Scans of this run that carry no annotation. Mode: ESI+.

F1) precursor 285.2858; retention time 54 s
high (above 20% of base peak): m/z 97.099, 103.077, 111.076, 112.120, 117.096, 124.122, 125.096, 125.131, 129.090, 135.116, 146.123, 149.134, 151.150, 153.124, 156.914, 159.135, 163.146, 173.151, 187.173, 195.178, 201.183, 215.205, 223.246, 241.215, 247.237, 249.254, 261.251, 265.218

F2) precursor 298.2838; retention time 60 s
high (above 20% of base peak): m/z 257.246
mid (5-20%): m/z 91.054, 95.087, 103.075, 109.100, 117.089, 121.101, 146.125, 215.201, 239.238, 240.237, 241.236, 247.931, 254.881, 258.261, 275.257, 276.256, 282.050, 287.004
low (below 5%): m/z 123.117

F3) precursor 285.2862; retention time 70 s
high (above 20% of base peak): m/z 95.085, 97.099, 103.076, 107.087, 111.112, 114.099, 117.089, 119.092, 121.101, 125.141, 129.085, 131.109, 133.971, 135.119, 136.043, 139.112, 143.109, 145.123, 146.128, 150.135, 153.134, 159.134, 160.133, 163.146, 173.155, 181.157, 187.171, 201.179, 202.181, 215.195, 217.119, 228.947, 233.208, 243.231, 247.238, 283.257

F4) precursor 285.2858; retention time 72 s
high (above 20% of base peak): m/z 89.062, 93.070, 95.086, 101.060, 103.074, 104.087, 109.102, 111.078, 115.072, 117.090, 125.097, 131.106, 133.101, 135.117, 139.114, 145.120, 146.963, 154.127, 155.140, 159.140, 163.148, 167.142, 171.990, 191.174, 201.185, 202.192, 205.186, 209.189, 215.202, 219.195, 229.214, 240.145, 243.234, 244.229, 247.226, 265.249

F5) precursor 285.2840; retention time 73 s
high (above 20% of base peak): m/z 90.063, 95.082, 101.059, 110.108, 111.117, 117.089, 121.102, 123.111, 125.096, 125.138, 127.114, 129.087, 131.108, 135.120, 137.133, 139.109, 140.111, 153.125, 153.168, 159.138, 163.148, 163.166, 165.171, 167.142, 182.197, 187.165, 188.174, 191.182, 195.171, 195.912, 197.999, 215.201, 230.221, 243.235, 247.244, 261.250

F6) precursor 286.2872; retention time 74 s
high (above 20% of base peak): m/z 103.076, 135.117, 138.136, 159.134, 163.148, 173.158, 183.091, 187.169, 247.233, 251.046, 286.284
mid (5-20%): m/z 93.072, 97.100, 109.101, 117.089, 121.104, 125.096, 127.145, 139.107, 145.132, 149.132, 155.116, 181.158, 195.170, 201.183, 216.091, 223.199, 224.936, 230.215, 241.236

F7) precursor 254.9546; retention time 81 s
high (above 20% of base peak): m/z 115.997, 117.090, 121.099, 137.133, 139.143, 181.160, 215.195, 222.970, 231.928, 233.214, 254.955

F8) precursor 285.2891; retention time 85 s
high (above 20% of base peak): m/z 97.100, 99.085, 101.060, 103.073, 107.088, 109.100, 111.074, 111.116, 112.084, 117.090, 121.100, 131.105, 135.117, 139.107, 145.120, 149.131, 153.126, 157.125, 163.145, 167.143, 171.136, 175.971, 181.162, 185.193, 187.166, 191.177, 192.182, 195.173, 201.185, 202.087, 210.188, 215.197, 229.214, 233.213, 265.246, 266.122

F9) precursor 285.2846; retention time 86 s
high (above 20% of base peak): m/z 95.084, 97.104, 99.117, 103.075, 109.101, 111.087, 111.119, 115.078, 123.118, 137.133, 141.167, 145.122, 150.135, 153.126, 154.097, 157.118, 159.142, 163.150, 168.147, 173.155, 174.160, 177.157, 185.158, 187.172, 191.169, 203.078, 205.196, 210.122, 218.986, 224.028, 243.237, 247.242, 266.268, 268.270, 268.902, 283.184

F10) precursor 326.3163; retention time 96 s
high (above 20% of base peak): m/z 267.268, 285.275, 286.281, 303.288
mid (5-20%): m/z 95.086, 114.105, 117.088, 123.117, 127.148, 131.103, 139.114, 140.117, 145.122, 149.133, 153.126, 167.175, 173.152, 187.168, 215.200, 249.269, 268.919, 304.292, 305.290

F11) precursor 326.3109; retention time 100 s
high (above 20% of base peak): m/z 267.268, 285.276, 286.284
mid (5-20%): m/z 111.116, 123.115, 125.092, 137.131, 153.126, 171.138, 187.170, 206.183, 209.188, 215.201, 249.256, 268.271, 270.926, 284.295, 284.935, 303.249, 303.289, 311.254
low (below 5%): m/z 304.290

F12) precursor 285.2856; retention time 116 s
high (above 20% of base peak): m/z 95.089, 97.063, 103.075, 107.085, 109.101, 115.072, 117.091, 121.101, 127.148, 131.103, 135.114, 145.118, 149.134, 149.942, 159.142, 179.179, 201.190, 207.207, 224.045, 256.933, 261.251, 265.255, 266.248, 269.140
mid (5-20%): m/z 93.068, 111.053, 139.112, 153.125, 155.170, 163.144, 171.094, 209.186, 229.208, 243.233, 245.053, 257.245

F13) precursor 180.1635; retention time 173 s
high (above 20% of base peak): m/z 107.068, 126.043, 154.074, 163.132
mid (5-20%): m/z 101.095, 109.071, 119.053, 128.058, 129.019, 145.018, 145.119, 149.048, 163.026, 164.136, 169.099, 175.065
low (below 5%): m/z 101.045, 104.032, 108.073, 109.022, 111.011, 112.989, 113.035, 120.055, 125.035, 127.004, 131.035, 141.072, 141.952, 146.016, 153.065, 155.077, 157.052, 158.909, 160.096, 167.056

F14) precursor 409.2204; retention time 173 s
high (above 20% of base peak): m/z 219.090, 247.084, 265.093
mid (5-20%): m/z 103.023, 113.024, 129.021, 131.040, 147.030, 149.047, 157.056, 158.048, 175.063, 185.133, 193.076, 245.074, 246.075, 248.088, 249.087, 253.201, 255.071, 267.085, 294.133, 313.101, 363.206, 364.205
low (below 5%): m/z 115.003, 167.059, 176.063, 186.116, 188.063, 194.073, 237.100, 241.193, 247.136, 250.085, 349.202

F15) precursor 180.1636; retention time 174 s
high (above 20% of base peak): m/z 107.070, 126.044, 154.075, 163.132
mid (5-20%): m/z 101.095, 104.036, 119.053, 128.059, 131.036, 145.017, 163.027, 164.135, 165.040, 175.066
low (below 5%): m/z 101.045, 108.073, 108.997, 110.050, 113.031, 125.036, 129.023, 132.057, 134.038, 135.050, 141.069, 145.121, 146.132, 147.031, 153.066, 157.051, 160.097, 160.994, 169.098

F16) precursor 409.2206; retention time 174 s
high (above 20% of base peak): m/z 247.084, 265.095
mid (5-20%): m/z 111.012, 113.029, 129.021, 131.037, 149.048, 157.054, 167.053, 175.063, 177.059, 193.071, 211.092, 237.101, 248.085, 249.087, 266.102, 267.092, 363.204, 364.208, 364.240
low (below 5%): m/z 147.030, 185.120, 219.085, 219.987, 233.040, 248.049, 283.906, 365.196

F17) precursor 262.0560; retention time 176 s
high (above 20% of base peak): m/z 182.106
mid (5-20%): m/z 111.009, 118.973, 129.022, 153.957, 154.077, 173.027, 173.995, 175.976, 182.139, 183.113, 211.149, 217.050, 225.130, 232.036, 235.064, 237.095
low (below 5%): m/z 100.992, 163.026, 171.100, 176.012, 192.005, 193.009, 201.082, 205.990, 210.020, 219.089, 233.062, 246.071

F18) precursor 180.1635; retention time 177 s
high (above 20% of base peak): m/z 107.071, 163.133, 164.135
mid (5-20%): m/z 101.095, 126.040, 145.018, 154.077, 175.063
low (below 5%): m/z 97.965, 104.032, 108.078, 119.055, 141.971, 145.120, 145.952, 146.024, 153.070, 163.026, 165.132

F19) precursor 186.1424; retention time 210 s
high (above 20% of base peak): m/z 96.961, 97.970, 127.089, 142.967, 143.994, 145.104, 145.928, 146.098, 152.988, 161.911, 162.002, 163.116, 163.940, 166.982, 181.124

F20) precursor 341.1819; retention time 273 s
high (above 20% of base peak): m/z 240.232
mid (5-20%): m/z 241.237
low (below 5%): m/z 163.080, 173.094, 199.063, 209.119, 226.954, 227.098, 267.031

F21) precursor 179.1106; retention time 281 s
high (above 20% of base peak): m/z 96.959, 97.993, 117.070, 123.042, 133.974, 135.969, 161.097, 162.101

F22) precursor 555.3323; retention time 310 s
high (above 20% of base peak): m/z 141.112
mid (5-20%): m/z 98.980, 112.086, 119.084, 142.116, 162.000, 168.105, 210.133, 251.083, 259.959, 278.028, 350.158, 376.061, 379.115, 381.057, 389.926, 413.190, 415.215, 437.190, 456.240, 457.232, 499.158, 530.136, 531.107

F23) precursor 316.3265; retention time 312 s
high (above 20% of base peak): m/z 149.061, 150.063, 223.983, 267.976, 268.974, 275.247, 278.983, 291.918, 292.979, 296.043

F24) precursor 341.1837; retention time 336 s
high (above 20% of base peak): m/z 191.106
mid (5-20%): m/z 105.072, 107.048, 119.047, 129.069, 133.063, 135.081, 147.076, 161.095, 163.076, 173.096, 174.097, 192.112, 308.150, 323.158, 325.144, 326.144
low (below 5%): m/z 91.055, 105.029, 116.059, 120.049, 132.924, 134.070, 134.990, 136.078, 145.066, 149.125, 161.070, 178.058, 231.108, 253.119, 262.875, 289.102, 324.161, 327.130, 339.205

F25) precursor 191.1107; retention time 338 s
high (above 20% of base peak): m/z 94.037, 105.071, 107.050, 115.057, 116.056, 117.069, 119.088, 128.057, 131.060, 133.061, 135.079, 136.078, 142.049, 147.045, 147.080, 148.020, 149.939, 152.065, 157.058, 163.102, 174.059, 175.054, 187.064

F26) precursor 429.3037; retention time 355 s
high (above 20% of base peak): m/z 141.087, 149.062, 182.111, 297.128, 327.069, 335.876, 337.897, 355.855, 367.824, 408.214, 427.292

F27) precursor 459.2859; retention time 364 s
high (above 20% of base peak): m/z 135.081, 191.106, 309.207
mid (5-20%): m/z 107.046, 136.082, 137.086, 141.117, 174.095, 175.101, 192.107, 221.100, 323.158, 333.961, 394.813
low (below 5%): m/z 130.076, 147.073, 173.092, 235.113, 254.148, 324.159, 417.110

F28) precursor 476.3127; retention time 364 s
high (above 20% of base peak): m/z 135.079, 191.105, 192.110
mid (5-20%): m/z 136.085, 145.067, 173.094, 204.081, 235.129, 253.146, 267.147, 268.898, 284.862, 307.164, 309.203, 323.167, 337.181, 388.149, 388.804, 438.310, 447.014, 459.270, 460.298
low (below 5%): m/z 108.058, 131.085, 157.063, 176.132, 210.046, 217.083, 310.205, 369.132, 383.261, 401.203, 453.206, 459.978

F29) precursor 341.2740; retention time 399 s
high (above 20% of base peak): m/z 105.034, 147.105, 162.002, 163.075, 239.858, 281.847, 315.951

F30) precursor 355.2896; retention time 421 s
high (above 20% of base peak): m/z 107.966, 117.071, 135.004, 220.938, 227.121, 241.141, 260.967, 288.927, 290.297, 297.248, 313.296, 315.160, 331.296, 332.295, 335.894, 336.293, 345.261, 349.325, 353.162

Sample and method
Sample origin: Homo sapiens
Mass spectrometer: maXis
Material: skin swab
Study: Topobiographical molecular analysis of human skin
